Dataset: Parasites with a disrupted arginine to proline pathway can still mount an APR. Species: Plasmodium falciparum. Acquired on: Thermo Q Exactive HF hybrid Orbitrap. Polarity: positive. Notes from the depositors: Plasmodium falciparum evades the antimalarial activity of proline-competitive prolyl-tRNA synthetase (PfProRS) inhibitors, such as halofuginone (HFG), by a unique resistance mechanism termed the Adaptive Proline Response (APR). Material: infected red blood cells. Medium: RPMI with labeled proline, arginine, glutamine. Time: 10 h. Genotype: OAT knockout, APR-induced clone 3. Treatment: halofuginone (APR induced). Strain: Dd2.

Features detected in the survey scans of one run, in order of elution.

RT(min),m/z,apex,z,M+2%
0.48,145.170,3.5e6,-,-
0.48,124.087,3.2e6,-,-
0.48,171.186,1.0e6,-,-
0.49,141.000,2.9e6,1,4
0.49,231.116,2.4e6,-,-
0.49,173.201,1.8e6,-,-
0.49,118.065,1.7e6,1,-
0.49,169.170,1.1e6,-,-
0.49,77.039,9.3e5,1,-
0.49,195.088,8.4e5,-,-
0.49,212.074,7.1e5,-,-
0.49,171.149,4.1e5,-,-
0.50,100.076,3.5e6,1,-
0.50,202.236,1.1e6,-,-
0.50,144.982,7.3e5,-,-
0.50,146.154,6.4e5,-,-
0.50,163.133,4.9e5,-,-
0.50,194.154,4.8e5,1,-
0.51,118.123,2.0e6,-,-
0.51,158.027,2.3e6,-,-
0.51,116.107,6.5e5,-,-
0.52,196.170,3.3e6,-,-
0.52,145.170,2.8e6,-,-
0.53,100.112,3.0e6,-,-
0.54,145.170,3.0e6,1,-
0.54,186.222,2.5e6,-,-
0.54,118.123,2.3e6,-,-
0.54,195.088,1.0e6,-,-
0.54,199.189,6.0e5,-,-
0.54,130.159,5.3e5,1,-
0.54,173.201,2.8e6,-,-
0.54,169.170,1.7e6,1,-
0.55,171.186,3.3e6,-,-
0.55,146.154,8.2e5,-,-
0.56,116.107,7.5e5,-,-
0.57,196.170,3.0e6,-,-
0.57,202.236,1.7e6,1,-
0.57,129.147,4.8e5,-,-
0.58,100.112,3.1e6,-,-
0.58,173.201,2.5e6,-,-
0.58,118.123,2.4e6,1,-
0.59,169.170,1.2e6,-,-
0.60,158.027,1.4e6,-,-
0.60,141.000,5.2e5,-,-
0.60,145.170,2.6e6,-,-
0.60,173.201,2.2e6,-,-
0.60,116.107,6.9e5,1,-
0.60,172.189,4.3e5,-,-
0.61,146.154,8.4e5,-,-
0.62,158.027,1.1e6,-,-
0.63,100.076,3.0e6,-,-
0.63,100.112,2.9e6,-,-
0.63,145.170,2.5e6,-,-
0.64,118.065,4.8e5,-,-
0.65,100.076,2.8e6,-,-
0.65,100.112,2.6e6,-,-
0.65,202.236,1.3e6,-,-
0.66,216.085,7.7e5,-,-
0.67,169.170,1.1e6,-,-
0.67,173.201,1.8e6,-,-
0.67,75.100,1.8e6,-,-
0.67,195.088,1.1e6,-,-
0.67,116.107,6.2e5,-,-
0.67,125.090,4.4e5,-,-
0.69,118.065,4.7e5,-,-
0.70,169.170,9.3e5,-,-
0.71,158.027,1.2e6,-,-
0.71,116.107,6.0e5,-,-
0.71,118.065,4.7e5,-,-
0.71,100.076,2.7e6,-,-
0.71,103.131,2.3e6,-,-
0.72,128.144,3.1e6,-,-
0.72,100.112,2.3e6,-,-
0.72,118.123,1.9e6,-,-
0.72,173.201,1.7e6,-,-
0.72,195.088,1.2e6,-,-
0.72,202.236,1.0e6,-,-
0.72,116.107,6.1e5,-,-
0.72,146.154,5.9e5,-,-
0.72,198.185,3.5e6,-,-
0.72,196.170,2.8e6,-,-
0.73,100.076,2.6e6,-,-
0.74,100.112,2.3e6,-,-
0.75,145.170,2.2e6,-,-
0.75,196.170,2.8e6,-,-
0.75,198.185,3.6e6,-,-
0.76,118.065,4.4e5,-,-
0.77,128.144,2.9e6,-,-
0.78,169.170,8.1e5,-,-
0.78,171.186,1.9e6,-,-
0.80,100.076,2.8e6,-,-
0.80,196.170,2.9e6,-,-
0.80,169.170,8.1e5,-,-
0.80,125.090,5.7e5,1,-
0.81,195.088,1.2e6,-,-
0.82,202.236,6.8e5,-,-
0.83,103.131,1.9e6,-,-
0.83,125.090,5.5e5,-,-
0.83,128.144,2.5e6,-,-
0.84,118.065,4.5e5,-,-
0.85,128.144,2.5e6,-,-
0.85,118.123,1.4e6,-,-
0.85,173.201,1.2e6,-,-
0.85,186.222,1.1e6,-,-
0.85,158.027,6.0e5,-,-
0.85,171.186,1.9e6,-,-
0.85,195.088,1.3e6,-,-
0.86,145.170,1.8e6,-,-
0.86,202.236,7.9e5,-,-
0.86,100.076,2.8e6,-,-
0.86,173.201,1.1e6,-,-
0.87,125.091,6.1e5,-,-
0.88,75.100,1.3e6,-,-
0.89,145.170,1.8e6,-,-
0.89,195.088,1.3e6,-,-
0.90,75.100,1.2e6,-,-
0.91,158.027,9.8e5,-,-
0.92,169.170,6.5e5,-,-
0.93,100.112,1.6e6,-,-
0.93,186.222,1.1e6,-,-
0.93,75.100,1.0e6,-,-
0.94,128.144,2.1e6,-,-
0.95,195.088,1.4e6,-,-
0.95,171.186,1.6e6,-,-
0.95,145.170,1.6e6,-,-
0.95,103.131,1.5e6,-,-
0.96,118.065,4.5e5,-,-
0.97,169.170,5.4e5,-,-
0.97,195.088,1.5e6,-,-
0.98,100.076,2.9e6,-,-
0.98,158.027,1.0e6,-,-
0.98,216.085,5.8e5,-,-
0.98,186.222,1.0e6,-,-
0.98,118.065,4.6e5,-,-
0.99,125.090,8.0e5,-,-
1.00,153.077,4.0e5,-,-
1.02,195.088,1.6e6,-,-
1.02,146.154,4.3e5,-,-
1.03,100.076,2.6e6,-,-
1.03,158.027,9.0e5,-,-
1.03,145.170,1.2e6,-,-
1.04,100.112,1.3e6,-,-
1.04,186.222,1.0e6,-,-
1.04,153.077,4.6e5,-,-
1.04,100.076,2.6e6,-,-
1.05,100.076,2.8e6,-,-
1.06,158.027,8.5e5,-,-
1.06,118.065,4.6e5,-,-
1.08,103.131,1.2e6,-,-
1.08,153.077,4.4e5,-,-
1.09,195.088,1.7e6,-,-
1.09,158.027,9.2e5,-,-
1.09,118.065,4.6e5,-,-
1.10,128.144,1.9e6,-,-
1.12,145.170,1.2e6,-,-
1.12,173.201,7.5e5,-,-
1.13,100.112,1.2e6,-,-
1.14,125.091,9.4e5,-,-
1.14,269.034,6.4e5,-,-
1.14,341.103,5.0e5,-,-
1.14,272.970,6.6e5,1,-
1.15,158.027,1.0e6,-,-
1.15,250.988,2.2e6,-,-
1.15,125.091,9.4e5,-,-
1.16,145.170,1.0e6,-,-
1.16,153.077,4.9e5,-,-
1.16,118.065,4.0e5,-,-
1.17,173.201,7.4e5,-,-
1.17,118.123,7.1e5,-,-
1.17,304.103,5.3e5,-,-
1.17,169.170,4.9e5,-,-
1.17,175.084,4.4e5,-,-
1.18,158.027,9.7e5,-,-
1.19,118.065,4.6e5,-,-
1.20,195.088,1.8e6,-,-
1.20,173.201,6.9e5,-,-
1.20,197.173,4.4e5,-,-
1.20,175.084,4.2e5,-,-
1.20,356.066,4.7e5,1,-
1.21,169.170,4.5e5,-,-
1.21,100.076,3.0e6,-,-
1.21,355.063,2.4e6,-,-
1.22,158.027,9.8e5,-,-
1.22,153.077,4.5e5,-,-
1.23,202.236,5.0e5,-,-
1.23,171.186,1.5e6,-,-
1.23,169.170,4.6e5,-,-
1.24,145.170,8.6e5,-,-
1.24,103.131,7.8e5,-,-
1.24,100.112,9.7e5,-,-
1.24,118.123,5.8e5,-,-
1.25,196.170,3.1e6,-,-
1.25,100.076,2.9e6,-,-
1.25,128.144,1.8e6,-,-
1.26,153.077,5.1e5,-,-
1.26,202.236,5.6e5,-,-
1.27,128.144,1.6e6,-,-
1.27,175.084,4.4e5,-,-
1.29,158.027,9.4e5,-,-
1.30,171.186,1.4e6,-,-
